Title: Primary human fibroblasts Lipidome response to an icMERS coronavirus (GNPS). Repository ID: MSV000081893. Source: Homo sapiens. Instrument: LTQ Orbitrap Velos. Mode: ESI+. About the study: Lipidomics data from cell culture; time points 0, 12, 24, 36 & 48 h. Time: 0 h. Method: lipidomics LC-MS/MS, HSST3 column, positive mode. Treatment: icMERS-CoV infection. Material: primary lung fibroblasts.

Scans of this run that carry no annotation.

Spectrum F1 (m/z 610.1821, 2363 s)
355.0688 100.0 / 221.0835 26.2 / 285.0086 25.8 / 299.0607 21.1 / 149.0444 16.1 / 239.0941 14.1 / 281.0502 13.4 / 400.9834 10.9 / 415.0350 10.3 / 418.9937 6.1 / 266.9981 4.7 / 344.9753 4.6

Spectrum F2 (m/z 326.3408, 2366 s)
308.2589 100.0 / 309.2704 52.5 / 251.0378 27.7 / 284.3167 11.9 / 267.2621 11.6 / 290.3555 11.1 / 266.2954 10.1 / 183.2007 9.9 / 268.2155 7.4 / 253.1019 5.5 / 168.1432 5.3 / 186.1359 4.9 / 200.1765 4.8 / 185.0980 4.6 / 199.1786 4.6 / 256.2343 4.2 / 281.1928 4.1

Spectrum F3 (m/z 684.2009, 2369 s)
359.0271 100.0 / 355.0686 61.0 / 341.0164 56.6 / 429.0874 37.5 / 221.0835 35.6 / 225.0420 29.3 / 149.0443 27.6 / 285.0085 23.1 / 239.0939 16.7 / 299.0605 16.7 / 281.0503 10.1 / 400.9828 8.7 / 475.0018 6.4 / 167.0546 6.2 / 418.9936 6.0 / 552.6041 5.9 / 223.0624 5.2

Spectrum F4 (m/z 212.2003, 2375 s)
152.1674 100.0 / 141.1043 73.5 / 194.0941 71.7 / 86.0855 71.3 / 195.1455 62.1 / 153.0343 36.5 / 154.1967 31.4 / 123.1119 20.0 / 170.2016 19.4 / 128.0886 16.8 / 168.1269 16.0 / 180.1583 13.6 / 138.1133 11.7 / 127.1004 10.6 / 110.1405 9.4 / 166.1436 9.1 / 108.0742 9.0 / 169.1810 6.9 / 114.1055 5.4 / 124.0124 5.4 / 178.1531 4.9 / 182.1799 4.5 / 125.0440 4.4 / 197.1414 4.4 / 136.1039 4.0

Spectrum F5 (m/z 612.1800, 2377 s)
357.0662 100.0 / 355.0687 61.7 / 356.0692 37.8 / 221.0835 27.4 / 149.0444 23.7 / 285.0085 23.4 / 287.0058 18.5 / 239.0940 16.4 / 299.0604 15.3 / 402.9810 13.3 / 301.0575 13.2 / 223.0801 13.2 / 281.0499 11.8 / 417.0327 11.2 / 286.0085 9.3 / 283.0479 9.3 / 300.0609 8.9 / 420.9919 7.0 / 167.0549 6.9 / 222.0844 6.4 / 241.0907 5.9 / 401.9818 5.2 / 282.0504 5.1 / 266.9976 4.8

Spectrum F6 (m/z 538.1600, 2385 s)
419.8508 100.0 / 149.0443 65.9 / 301.0577 61.6 / 299.0605 51.4 / 322.9134 40.2 / 283.0471 39.8 / 281.0501 36.3 / 360.8372 33.1 / 346.9724 25.4 / 304.9030 22.3 / 300.0609 22.3 / 263.9002 21.7 / 478.8635 20.3 / 282.0500 17.5 / 417.0326 17.1 / 151.0411 16.3 / 167.0547 14.4 / 394.8432 12.4 / 361.0241 11.5 / 344.9745 11.1 / 221.0831 9.8 / 281.9109 8.4 / 345.9748 7.3 / 150.0433 7.3 / 328.9625 7.1 / 453.8554 6.2 / 225.0435 6.0 / 420.8520 5.8 / 147.0649 5.8 / 223.0642 5.8 / 343.0127 5.7 / 359.0261 4.6 / 435.8454 4.3 / 239.0929 4.2 / 436.8515 4.0

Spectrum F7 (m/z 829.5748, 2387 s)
811.5664 100.0 / 742.6321 54.0 / 769.5656 35.9 / 812.7131 33.3 / 644.6907 28.1 / 505.4198 27.3 / 771.5698 24.4 / 224.0140 19.7 / 753.5189 19.6 / 679.6887 19.5 / 763.8976 19.1 / 714.1925 18.7 / 671.4523 17.8 / 535.1992 15.1 / 646.8445 13.6 / 708.4708 13.6 / 716.7089 13.5 / 723.6107 13.4 / 744.7679 13.4 / 761.6293 12.9 / 797.6841 12.3 / 770.6919 12.0 / 445.3214 11.9 / 456.3076 11.5 / 821.0983 11.1 / 321.3199 10.4 / 795.7140 10.2 / 692.0236 9.4 / 772.5709 9.3 / 414.3183 9.3 / 527.3898 9.2 / 184.1046 9.1 / 699.4777 8.9 / 736.6687 8.6 / 255.2041 8.5 / 484.4268 8.4

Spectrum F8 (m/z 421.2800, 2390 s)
350.2202 100.0 / 309.1582 97.1 / 403.3867 55.3 / 321.1631 44.3 / 308.1803 40.0 / 322.1775 20.7 / 351.2088 13.8 / 404.3593 13.2 / 276.1560 10.9 / 277.1736 10.8 / 155.0348 9.3 / 295.2625 7.3 / 363.3778 6.9 / 127.1227 6.2 / 361.3513 5.8

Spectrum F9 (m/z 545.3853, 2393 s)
527.4565 100.0 / 487.3373 39.6 / 489.3759 31.4 / 528.4195 29.8 / 485.3472 22.0 / 357.2475 19.7 / 526.6719 17.5 / 510.3805 14.2 / 471.4158 13.7 / 509.2507 13.0 / 415.3059 12.8 / 482.6884 10.2 / 457.4472 9.7 / 181.1576 9.0 / 500.4305 8.5 / 385.2816 8.0 / 469.3447 7.0 / 459.9738 6.6 / 447.4121 6.6 / 446.1860 6.6 / 488.4566 6.2 / 441.2263 6.2 / 413.2848 6.2 / 255.1857 6.0 / 501.2538 6.0 / 426.2268 5.6 / 427.2054 5.5 / 251.2462 5.5 / 421.4081 5.3 / 311.1636 5.3 / 473.3866 5.2 / 225.0899 5.2 / 327.2489 5.1 / 443.2283 5.0 / 455.8344 4.7 / 483.5016 4.2

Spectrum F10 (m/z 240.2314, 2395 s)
181.2196 100.0 / 222.2345 33.2 / 100.0968 29.4 / 223.2776 25.9 / 164.1732 25.2 / 180.1594 13.4 / 182.2324 5.9

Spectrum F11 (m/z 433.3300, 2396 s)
98.9841 100.0 / 210.9497 36.8 / 208.9525 23.7 / 149.0230 7.1 / 322.9159 5.7 / 320.9179 5.0 / 377.2126 4.8

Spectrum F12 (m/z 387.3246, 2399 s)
201.1437 100.0 / 369.2979 19.9 / 370.3271 15.5 / 219.0810 10.9 / 243.2238 10.8 / 331.2523 8.1 / 187.0843 7.6 / 352.3772 5.9 / 173.0931 5.4

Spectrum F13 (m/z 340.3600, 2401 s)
284.3481 100.0 / 323.2752 29.9 / 322.2236 26.7 / 268.2987 16.2 / 280.2712 14.6 / 305.3629 7.2 / 282.2929 4.8 / 266.3159 4.2 / 270.2669 4.0

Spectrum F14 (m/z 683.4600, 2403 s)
429.0669 100.0 / 355.0226 18.5 / 624.5932 16.3 / 552.7375 12.6 / 341.0663 12.3 / 665.7133 8.4 / 666.4554 7.8 / 585.5695 4.7

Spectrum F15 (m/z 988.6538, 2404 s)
771.6345 100.0 / 827.6436 88.9 / 571.4256 41.5 / 627.4617 39.9 / 311.3482 37.9 / 255.2607 35.1 / 441.4254 33.0 / 641.4150 29.9 / 585.5231 28.5 / 385.3532 27.2 / 511.4644 23.4 / 711.7004 20.8 / 427.4834 17.2 / 715.5417 16.7 / 455.4356 14.8 / 515.3882 14.6 / 911.7764 14.5 / 971.5232 13.2 / 399.3613 12.4 / 315.2184 10.9 / 241.2024 10.1 / 799.7153 8.8 / 963.6022 7.8 / 839.4255 7.7 / 371.3366 7.1 / 755.7374 5.7 / 713.5730 5.1 / 769.5790 4.8 / 857.0475 4.4 / 599.5423 4.2 / 917.8077 4.2 / 903.3785 4.1

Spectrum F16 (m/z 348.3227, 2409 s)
348.3250 100.0 / 331.2197 30.7 / 330.2206 17.9 / 313.1422 8.2 / 288.2808 5.9 / 169.0904 4.8 / 243.2399 3.8 / 221.2100 3.8 / 297.1055 3.5 / 304.0885 3.3 / 271.2628 3.2 / 263.8766 3.1 / 273.1929 3.1 / 303.2647 3.1 / 290.2406 3.0 / 111.1254 3.0 / 250.1989 2.7 / 289.2670 2.5 / 185.2392 2.4 / 196.9983 2.1 / 261.1087 2.0 / 167.0197 1.9 / 189.0314 1.9 / 276.2690 1.8 / 99.0173 1.8 / 278.3175 1.7 / 113.0551 1.7 / 305.0629 1.7 / 295.2838 1.5 / 312.2698 1.5 / 320.1863 1.4 / 306.2788 1.4 / 178.1045 1.4 / 97.1020 1.3 / 228.2059 1.3 / 233.2264 1.3

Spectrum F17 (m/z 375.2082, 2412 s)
375.2068 100.0 / 319.1444 71.0 / 263.0822 17.4

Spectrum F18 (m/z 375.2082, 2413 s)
319.1779 100.0 / 357.3079 14.4 / 358.3694 9.1 / 263.1890 5.1 / 339.3256 4.8 / 320.0689 4.1

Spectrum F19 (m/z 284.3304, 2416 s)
266.2791 100.0 / 224.1988 90.0 / 267.1653 45.9 / 248.2449 16.8 / 249.2403 10.6 / 224.9917 9.4 / 242.2126 9.4 / 226.2174 7.5 / 178.1855 7.3 / 214.2629 6.8 / 157.1747 6.6 / 252.2764 5.5 / 240.2337 5.2 / 183.1902 5.0 / 221.2307 5.0 / 184.2263 4.9 / 185.1085 4.8 / 209.2596 4.8 / 180.2046 4.7 / 162.1036 4.3

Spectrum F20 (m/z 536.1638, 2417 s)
299.0608 100.0 / 281.0502 71.9 / 149.0444 57.0 / 415.0351 50.6 / 344.9752 20.1 / 359.0273 15.1 / 167.0549 13.5 / 476.8687 11.4 / 221.0837 11.2 / 417.8555 11.0 / 223.0628 10.5 / 341.0165 9.7 / 326.9646 6.6 / 239.0941 6.4 / 147.0651 5.1

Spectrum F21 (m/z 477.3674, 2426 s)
459.4207 100.0 / 460.2734 55.7 / 477.3738 42.5 / 419.3222 14.8 / 417.3820 13.0 / 421.3945 8.0 / 441.3917 7.3 / 445.4209 6.8 / 151.0370 6.2 / 435.3545 5.8 / 418.3770 5.6 / 442.3295 5.2 / 407.2397 5.0 / 329.3210 5.0 / 393.1474 4.7 / 431.4288 4.7 / 335.4044 4.5 / 351.3168 4.5 / 283.2489 4.4 / 385.2787 4.2 / 309.1994 4.2 / 420.4264 4.2 / 319.2689 4.0

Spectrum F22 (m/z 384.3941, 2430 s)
323.2987 100.0 / 366.3443 91.8 / 367.3581 28.9 / 310.2694 28.1 / 254.0773 5.1 / 325.2553 5.0 / 350.3080 4.8 / 324.2432 4.3

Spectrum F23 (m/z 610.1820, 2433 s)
355.0689 100.0 / 285.0088 90.8 / 221.0837 53.0 / 299.0607 45.0 / 149.0445 43.9 / 239.0942 28.7 / 281.0503 27.9 / 400.9836 25.9 / 266.9981 16.3 / 418.9941 15.7 / 167.0550 12.3 / 344.9751 12.1 / 415.0349 8.9 / 225.0421 7.6

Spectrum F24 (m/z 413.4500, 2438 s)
395.3045 100.0 / 301.2000 48.8 / 396.3098 20.2 / 269.2650 16.3 / 255.1759 15.1 / 353.1357 14.6 / 371.2700 8.8 / 283.0364 8.7 / 273.1994 8.5 / 281.3527 8.2 / 313.2730 8.1 / 314.1783 7.4 / 377.1302 7.4 / 129.1035 7.2 / 355.2742 6.1 / 302.1106 5.9 / 213.2268 5.6 / 381.2903 5.1 / 326.1009 4.7 / 237.1168 4.6 / 227.1501 4.2 / 339.3477 4.1 / 351.2165 4.1

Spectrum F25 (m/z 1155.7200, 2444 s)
1137.8412 100.0 / 1064.1096 50.5 / 1083.9958 35.6 / 713.9203 33.2 / 857.7949 32.1 / 1133.5286 31.9 / 721.3688 27.6 / 1055.8135 25.0 / 519.5269 23.7 / 388.4302 21.8 / 1046.6665 20.3 / 1047.7391 20.3 / 1071.4771 20.2 / 834.6844 20.0 / 440.2572 15.4 / 1138.4572 14.9 / 867.8435 14.0 / 1126.3823 13.8 / 692.8226 13.3 / 582.7424 12.9 / 805.6960 10.7 / 974.2729 10.6 / 1128.1837 10.0 / 996.1591 7.1 / 369.3909 5.2

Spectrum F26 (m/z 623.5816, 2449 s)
286.2500 100.0 / 547.6487 52.4 / 337.2946 20.4 / 605.4834 16.3 / 567.4799 13.3 / 606.4339 12.1 / 563.3889 10.4 / 587.5179 6.6 / 549.4586 4.7 / 523.6872 4.1

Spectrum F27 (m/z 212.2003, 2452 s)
86.0874 100.0 / 152.0795 94.8 / 195.2154 56.6 / 141.1253 54.7 / 100.1288 38.1 / 170.1484 21.6 / 179.1966 16.0 / 136.1758 15.3 / 166.2009 14.3 / 138.1437 8.2 / 128.1384 8.1 / 150.1818 6.8 / 167.2059 6.4 / 127.1142 4.9 / 164.2136 4.6 / 183.2297 4.1

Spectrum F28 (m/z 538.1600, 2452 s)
419.8512 100.0 / 478.8643 99.7 / 301.0580 81.0 / 299.0607 74.4 / 149.0444 69.5 / 417.0333 61.3 / 283.0473 54.1 / 281.0501 49.9 / 322.9139 45.4 / 300.0615 33.2 / 346.9729 25.4 / 304.9033 24.0 / 360.8377 23.7 / 151.0411 21.2 / 282.0508 18.5 / 361.0245 18.5 / 453.8562 15.7 / 167.0547 15.6 / 436.8532 12.0 / 223.0637 11.6 / 344.9741 11.0 / 415.0354 10.4 / 479.8663 10.3 / 416.0370 9.9 / 343.0139 9.8 / 435.8434 9.0 / 221.0838 8.4 / 263.9008 8.4 / 394.8432 8.3 / 150.0433 8.3 / 225.0569 7.0 / 147.0653 6.5 / 420.8525 6.1 / 328.9637 6.1 / 345.9750 6.0 / 505.1041 5.9

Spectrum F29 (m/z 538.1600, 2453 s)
521.1119 100.0 / 505.0824 37.6 / 283.0922 12.5 / 281.0314 8.4 / 478.9444 4.7

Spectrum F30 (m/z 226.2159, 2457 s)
167.1852 100.0 / 166.1089 45.1 / 100.0983 25.3 / 150.1717 25.2 / 208.1469 23.3 / 141.1675 16.7 / 209.1895 12.2 / 184.1641 5.7 / 180.2191 5.6 / 126.1506 4.8

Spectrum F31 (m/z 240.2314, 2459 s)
181.1862 100.0 / 100.0558 28.1 / 222.1789 25.4 / 223.2004 21.0 / 164.1067 14.4 / 180.2147 14.1 / 140.9293 9.4 / 136.0639 7.5 / 212.2275 4.7

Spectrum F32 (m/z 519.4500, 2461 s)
407.3787 100.0 / 406.3885 60.6 / 501.4386 21.1 / 504.4939 19.3 / 405.3885 12.2 / 365.3672 12.2 / 408.1562 9.4 / 447.4738 9.1 / 503.4159 6.1 / 502.4322 5.9 / 459.4803 4.2

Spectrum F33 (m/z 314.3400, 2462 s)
296.3647 100.0 / 297.2724 20.9 / 214.2472 17.4

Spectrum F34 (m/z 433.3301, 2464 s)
275.0432 100.0 / 141.0597 94.3 / 127.0552 92.7 / 289.0258 83.4 / 293.1314 63.9 / 85.0635 54.6 / 307.1387 46.4 / 320.9260 28.6 / 99.0507 25.4 / 322.8635 23.5 / 415.3283 21.3 / 148.9542 10.5 / 416.2845 8.3 / 375.4225 5.8 / 166.9896 4.5

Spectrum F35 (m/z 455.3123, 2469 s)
437.4131 100.0 / 395.2124 41.3 / 315.2729 33.6 / 438.3214 28.6 / 413.3137 25.2 / 397.4067 19.3 / 381.3279 18.0 / 174.9798 14.8 / 371.2561 13.8 / 329.2826 13.3 / 239.3016 11.9 / 267.2657 11.4 / 325.2759 11.4 / 367.2482 9.9 / 295.3481 9.6 / 323.2525 9.2 / 419.3468 9.0 / 427.4412 8.6 / 411.4135 7.6 / 420.3469 7.2 / 441.4044 7.1 / 406.8041 7.1 / 324.3304 6.5 / 213.2500 6.2 / 396.4615 5.5 / 391.8037 5.4 / 408.8435 5.4 / 447.1639 5.3 / 341.3477 5.3 / 269.2954 5.0 / 353.4143 4.9 / 355.3508 4.3 / 360.2647 4.3

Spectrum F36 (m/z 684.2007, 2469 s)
359.0273 100.0 / 341.0165 64.2 / 355.0687 60.8 / 429.0876 36.9 / 221.0836 35.2 / 225.0421 31.2 / 149.0443 26.4 / 239.0940 19.2 / 285.0085 18.3 / 299.0609 15.0 / 400.9837 11.2 / 281.0502 10.8 / 552.6073 8.2 / 167.0549 7.9 / 475.0017 6.9 / 184.0727 6.2 / 418.9949 5.7 / 223.0627 5.6 / 264.2680 4.9 / 265.2700 4.3

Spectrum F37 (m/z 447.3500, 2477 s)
431.1573 100.0 / 289.0840 97.4 / 429.3871 72.3 / 141.1427 71.6 / 391.2720 49.9 / 307.1893 43.6 / 430.3264 23.1 / 85.0966 21.6 / 149.0414 12.5 / 389.3417 11.7 / 387.4106 10.3 / 411.2733 7.1 / 419.4247 7.0 / 401.3975 6.5 / 403.4037 5.7 / 363.2957 5.5 / 431.8009 5.1 / 349.4267 4.9 / 439.0549 4.9 / 321.3750 4.1

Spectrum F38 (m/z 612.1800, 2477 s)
357.0662 100.0 / 285.0086 95.8 / 287.0058 92.8 / 149.0444 80.7 / 221.0836 75.4 / 355.0684 65.9 / 299.0609 50.2 / 286.0089 45.8 / 402.9812 40.6 / 301.0581 40.0 / 239.0944 39.3 / 356.0694 38.1 / 223.0799 30.4 / 283.0482 28.7 / 281.0501 28.7 / 167.0549 22.8 / 420.9906 20.8 / 241.0910 18.4 / 300.0607 18.3 / 346.9728 18.1 / 222.0848 17.5 / 266.9983 17.1 / 151.0413 13.0 / 401.9832 12.8 / 268.9948 12.7 / 400.9836 12.3 / 344.9749 12.3 / 282.0507 12.2 / 150.0432 10.4 / 225.0431 10.0 / 240.0946 9.5 / 417.0327 9.5 / 147.0652 8.7 / 267.9994 7.2 / 345.9758 7.0 / 418.9933 5.1

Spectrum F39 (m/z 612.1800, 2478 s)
357.1056 100.0 / 355.0940 52.2 / 356.0953 36.1 / 595.5112 10.8 / 579.1550 8.7 / 594.5540 8.3 / 373.1804 5.9 / 283.0972 5.1 / 281.0815 5.1

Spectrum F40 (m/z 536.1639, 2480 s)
299.0608 100.0 / 281.0503 68.7 / 149.0444 53.2 / 415.0352 46.6 / 344.9753 21.0 / 359.0275 16.2 / 167.0550 12.5 / 221.0836 11.2 / 223.0630 10.2 / 341.0169 8.9 / 326.9648 6.0 / 239.0943 5.6 / 147.0651 5.0
